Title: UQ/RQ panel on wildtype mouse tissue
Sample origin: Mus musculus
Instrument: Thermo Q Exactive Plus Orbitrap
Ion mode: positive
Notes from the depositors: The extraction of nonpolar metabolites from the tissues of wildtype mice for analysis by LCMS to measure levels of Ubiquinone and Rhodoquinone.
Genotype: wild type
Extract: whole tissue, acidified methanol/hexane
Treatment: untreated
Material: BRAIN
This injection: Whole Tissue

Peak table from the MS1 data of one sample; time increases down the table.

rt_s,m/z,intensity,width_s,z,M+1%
139,765.536,2.6e4,1,-,-
140,637.554,3.7e4,15,-,-
140,760.810,6.9e4,1,-,-
140,828.565,4.5e4,4,-,-
140,852.499,3.0e4,7,-,-
140,761.213,2.8e4,1,-,-
140,654.553,2.6e4,11,-,-
140,874.494,4.3e4,18,-,-
140,772.579,7.5e4,5,-,-
140,889.572,4.6e4,27,-,-
140,814.541,8.5e4,24,-,-
140,879.742,3.4e4,10,-,-
140,803.562,3.4e4,7,-,-
140,748.581,7.1e4,8,-,-
140,872.765,6.2e4,11,-,-
140,734.353,4.4e4,11,-,-
140,870.754,2.7e4,17,-,-
141,842.562,2.9e4,4,-,-
141,611.541,5.6e4,67,-,-
141,783.050,2.8e4,3,1,68
141,828.560,5.0e4,3,-,-
141,848.555,5.2e4,7,-,-
141,919.543,2.9e4,19,-,-
141,773.574,2.8e4,1,-,-
141,761.039,2.5e4,4,-,-
141,691.464,2.7e4,4,-,-
141,818.524,4.4e4,1,1,47
141,817.465,2.9e4,3,-,-
142,729.425,7.1e4,4,-,-
142,772.589,6.5e4,1,-,-
142,797.588,6.3e4,23,-,-
142,862.506,4.3e4,3,-,-
142,760.215,4.1e4,3,-,-
142,805.565,3.5e4,6,-,-
142,863.520,2.8e4,6,-,-
142,802.563,5.6e4,4,-,-
143,880.503,4.4e4,14,-,-
143,906.594,3.1e4,2,-,-
143,902.554,2.9e4,7,-,-
143,625.394,3.8e4,17,-,-
143,868.530,2.4e4,2,-,-
143,820.583,4.4e4,3,-,-
143,862.524,3.1e4,2,-,-
144,881.512,3.5e4,34,-,-
144,880.746,2.7e4,7,-,-
144,823.550,3.2e4,4,-,-
144,802.565,4.3e4,1,-,-
144,918.552,4.1e4,2,-,-
144,872.556,3.0e4,7,-,-
144,842.579,3.6e4,3,-,-
144,849.556,3.1e4,5,-,-
145,821.572,3.0e4,4,-,-
145,773.445,3.6e4,1,-,-
145,828.564,5.0e4,2,-,-
145,879.743,3.4e4,4,-,-
145,912.539,3.0e4,6,-,-
145,906.592,3.1e4,7,-,-
145,802.565,5.0e4,3,-,-
145,842.562,3.2e4,2,-,-
146,818.526,4.5e4,1,-,-
146,862.523,3.2e4,2,-,-
146,822.551,5.0e4,6,-,-
146,631.628,2.6e4,6,-,-
146,852.502,2.9e4,5,-,-
146,850.549,5.9e4,1,1,61
146,830.557,4.7e4,10,-,-
146,863.525,2.5e4,1,-,-
146,845.538,5.3e4,13,1,40
146,818.536,3.8e4,1,-,-
146,748.595,7.8e4,1,-,-
147,760.810,7.6e4,2,-,-
147,925.512,2.5e4,4,-,-
147,839.557,8.2e4,1,-,-
147,773.574,3.6e4,5,-,-
147,607.561,2.5e4,9,-,-
147,878.540,2.4e4,3,-,-
147,823.549,2.9e4,7,-,-
147,846.751,3.1e4,5,1,50
147,880.745,2.6e4,4,-,-
147,816.560,6.2e4,7,1,44
147,862.510,4.1e4,1,-,-
147,826.566,2.5e4,1,-,-
147,733.608,9.8e4,2,-,-
147,725.528,3.6e4,34,-,-
147,873.778,2.7e4,15,-,-
147,748.582,6.7e4,1,-,-
147,827.708,3.2e4,16,-,-
147,760.359,8.3e4,1,-,-
147,805.562,4.0e4,11,-,-
147,854.729,3.1e4,15,-,-
147,899.785,3.1e4,15,-,-
147,749.566,2.9e4,1,-,-
148,884.777,5.3e4,15,-,-
148,820.588,3.9e4,3,-,-
148,892.516,3.3e4,10,-,-
148,901.800,3.2e4,8,-,-
148,643.527,2.7e4,14,-,-
148,630.631,6.5e4,8,-,-
148,853.727,5.0e4,5,-,-
148,822.547,4.8e4,13,-,-
148,830.731,3.0e4,12,-,-
148,641.509,2.6e4,5,-,-
148,821.566,2.7e4,5,-,-
148,859.767,4.3e4,16,-,-
148,901.520,2.5e4,5,-,-
148,848.556,4.7e4,6,-,-
148,632.634,3.5e4,16,1,40
149,748.582,7.6e4,2,-,-
149,896.770,2.8e4,17,-,-
149,858.746,6.6e4,14,-,-
149,816.559,6.4e4,5,-,-
149,619.527,4.9e4,18,-,-
149,740.525,2.9e4,18,-,-
149,735.846,2.6e4,1,-,-
149,831.739,2.7e4,13,-,-
149,773.444,2.7e4,2,-,-
149,824.540,3.1e4,1,-,-
149,902.560,2.8e4,2,-,-
149,735.303,2.5e4,23,-,-
149,748.598,8.5e4,5,-,-
149,862.525,2.9e4,2,-,-
149,881.758,8.1e4,17,-,-
149,861.508,5.0e4,21,-,-
149,632.642,3.9e4,1,-,-
149,885.786,3.5e4,14,-,-
149,713.444,2.8e4,3,-,-
149,761.039,2.5e4,4,-,-
150,839.532,9.5e4,3,-,-
150,878.536,2.8e4,2,-,-
150,919.542,2.6e4,8,-,-
150,886.544,4.6e4,12,-,-
150,641.514,2.5e4,2,-,-
150,879.734,4.9e4,4,-,-
150,882.760,5.4e4,13,-,-
150,773.569,2.9e4,1,-,-
150,846.531,2.7e4,2,-,-
150,733.595,9.2e4,1,-,-
150,883.775,8.6e4,17,-,-
150,801.553,4.0e4,25,-,-
150,817.473,2.6e4,1,-,-
150,892.508,2.4e4,1,-,-
150,829.725,5.1e4,18,1,48
150,600.513,4.4e4,11,-,-
151,607.392,5.9e4,1,-,-
151,603.414,5.8e4,7,1,43
151,647.439,4.8e4,9,-,-
151,873.641,8.3e4,1,-,-
151,853.488,2.4e4,3,-,-
151,733.606,9.6e4,5,-,-
151,802.563,6.3e4,8,-,-
151,773.589,3.1e4,1,-,-
151,612.539,2.4e4,7,-,-
151,751.547,7.4e4,78,-,-
151,874.492,4.3e4,4,-,-
151,721.561,3.4e4,7,-,-
151,760.359,7.6e4,1,-,-
151,817.561,3.3e4,8,-,-
151,852.500,3.0e4,3,-,-
151,805.055,2.5e4,1,-,-
151,862.506,3.9e4,2,-,-
151,881.511,3.3e4,7,-,-
151,849.554,3.0e4,5,-,-
151,862.526,3.0e4,2,-,-
151,846.538,2.7e4,2,-,-
152,877.550,3.9e4,16,1,66
152,850.563,6.8e4,4,-,-
152,772.579,7.5e4,16,-,-
152,818.526,4.5e4,7,-,-
152,851.541,3.2e4,4,-,-
152,902.556,3.1e4,3,-,-
152,863.522,2.8e4,5,-,-
152,872.557,2.6e4,2,-,-
152,820.583,4.3e4,3,-,-
152,815.525,3.9e4,1,-,-
152,912.538,2.8e4,12,1,66
153,862.525,3.0e4,2,-,-
153,851.567,2.7e4,1,-,-
153,846.540,2.7e4,3,-,-
153,901.520,2.5e4,3,-,-
154,877.554,3.4e4,8,-,-
154,874.491,3.3e4,2,-,-
154,902.564,3.0e4,1,-,-
154,816.552,4.7e4,1,-,-
154,842.563,2.9e4,1,-,-
155,842.576,3.5e4,1,-,-
155,748.599,6.8e4,2,-,-
155,824.539,3.1e4,3,-,-
156,892.524,2.6e4,1,-,-
156,861.629,3.2e4,8,-,-
156,816.567,4.5e4,1,-,-
156,830.578,4.4e4,1,-,-
157,733.599,9.2e4,4,-,-
157,902.562,3.2e4,3,-,-
157,760.358,7.7e4,3,-,-
157,878.541,2.9e4,2,-,-
157,842.566,3.7e4,5,-,-
157,919.543,2.8e4,9,-,-
157,820.589,4.9e4,2,-,-
157,761.213,2.7e4,3,1,45
157,849.556,2.7e4,4,-,-
